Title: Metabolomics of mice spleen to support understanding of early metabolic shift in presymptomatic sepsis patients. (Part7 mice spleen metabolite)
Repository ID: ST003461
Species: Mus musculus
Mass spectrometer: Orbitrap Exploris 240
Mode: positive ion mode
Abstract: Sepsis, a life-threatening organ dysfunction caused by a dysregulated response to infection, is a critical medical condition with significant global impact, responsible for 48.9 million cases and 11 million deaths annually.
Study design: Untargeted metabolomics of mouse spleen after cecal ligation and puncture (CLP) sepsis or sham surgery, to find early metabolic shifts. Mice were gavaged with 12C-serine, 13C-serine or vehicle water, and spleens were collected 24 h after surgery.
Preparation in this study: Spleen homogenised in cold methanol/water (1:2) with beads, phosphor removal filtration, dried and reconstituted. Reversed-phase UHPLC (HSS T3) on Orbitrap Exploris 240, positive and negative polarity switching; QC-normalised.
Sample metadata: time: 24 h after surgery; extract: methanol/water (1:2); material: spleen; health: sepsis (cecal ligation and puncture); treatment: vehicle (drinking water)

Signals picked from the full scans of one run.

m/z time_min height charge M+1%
660.308 11.39 9.0e5 1 32
294.920 11.39 8.4e5 - -
503.822 11.39 7.9e5 - -
470.812 11.39 4.6e5 - -
471.795 11.39 3.9e5 - -
507.793 11.39 2.8e5 - -
521.773 11.39 2.2e5 - -
281.912 11.39 1.5e5 - -
746.563 11.40 2.7e5 1 42
289.274 11.40 2.1e5 - -
790.588 11.40 1.6e5 1 56
683.294 11.45 6.4e5 - -
702.536 11.45 4.5e5 1 34
658.510 11.48 6.1e5 1 35
614.484 11.51 7.9e5 1 34
548.452 11.54 2.2e5 - -
570.458 11.55 9.0e5 1 35
553.408 11.56 4.9e5 1 35
526.431 11.57 8.9e5 1 34
482.405 11.61 8.1e5 1 30
371.363 11.65 3.0e5 1 25
438.379 11.66 5.8e5 - -
272.258 11.66 2.2e5 - -
734.570 11.66 1.7e5 1 46
277.214 11.66 1.5e5 - -
255.232 11.67 4.6e5 - -
339.251 11.67 1.4e5 - -
237.221 11.67 1.4e5 - -
427.378 11.68 2.5e5 - -
377.326 11.68 1.4e5 - -
315.253 11.69 4.6e5 1 22
394.353 11.69 2.6e5 1 25
340.358 11.69 2.1e5 - -
694.496 11.70 1.4e5 - -
393.298 11.72 2.7e5 1 22
371.316 11.75 1.2e6 1 25
554.176 11.77 5.4e5 1 47
371.101 11.77 2.9e5 1 36
703.541 11.77 1.5e5 - -
270.315 11.77 1.3e5 - -
659.513 11.79 2.3e5 - -
503.822 11.81 3.6e5 - -
470.812 11.81 1.7e5 - -
430.389 11.84 7.6e5 1 25
615.487 11.84 2.5e5 - -
369.384 11.84 2.2e5 1 32
570.458 11.86 7.9e5 1 33
537.535 11.87 1.9e5 - -
527.435 11.91 2.7e5 - -
440.410 11.92 8.5e5 1 30
377.229 11.92 2.3e5 - -
686.504 11.93 1.9e5 - -
270.279 11.94 1.4e5 - -
482.405 11.95 7.2e5 1 32
300.290 12.00 3.8e5 1 26
642.479 12.00 2.5e5 1 41
388.394 12.01 2.4e5 - -
598.453 12.02 2.9e5 1 37
533.280 12.02 1.9e5 - -
554.429 12.12 2.4e5 1 43
388.342 12.13 1.5e5 - -
510.400 12.15 2.6e5 1 31
702.537 12.15 1.4e5 - -
278.245 12.19 8.4e5 1 17
658.510 12.20 2.2e5 1 37
466.374 12.23 2.0e5 - -
344.316 12.23 1.9e5 - -
614.484 12.24 2.5e5 - -
297.279 12.26 2.0e5 - -
686.505 12.26 1.4e5 - -
337.271 12.28 1.4e5 - -
570.458 12.29 2.6e5 1 41
87.084 12.31 1.9e5 - -
526.431 12.32 2.9e5 1 31
642.479 12.32 1.9e5 1 42
482.405 12.37 2.6e5 1 33
598.452 12.39 2.3e5 1 41
479.371 12.40 3.4e5 1 29
385.379 12.40 2.1e5 - -
331.284 12.41 5.0e5 1 21
313.274 12.41 4.4e5 1 22
439.379 12.41 2.4e5 - -
353.266 12.42 1.1e6 1 19
289.274 12.42 3.0e5 - -
438.379 12.42 2.8e5 - -
394.353 12.43 2.5e5 - -
554.428 12.46 2.2e5 1 40
427.303 12.46 2.1e5 - -
350.327 12.46 2.0e5 - -
333.300 12.47 2.3e5 - -
348.275 12.48 2.3e5 - -
510.400 12.53 2.0e5 - -
466.374 12.61 1.3e5 - -
716.552 12.62 1.3e5 1 46
672.525 12.65 2.0e5 1 49
628.499 12.72 3.3e5 1 37
585.477 12.74 1.3e5 - -
584.473 12.77 3.5e5 - -
540.447 12.81 4.8e5 1 27
496.421 12.89 3.8e5 1 35
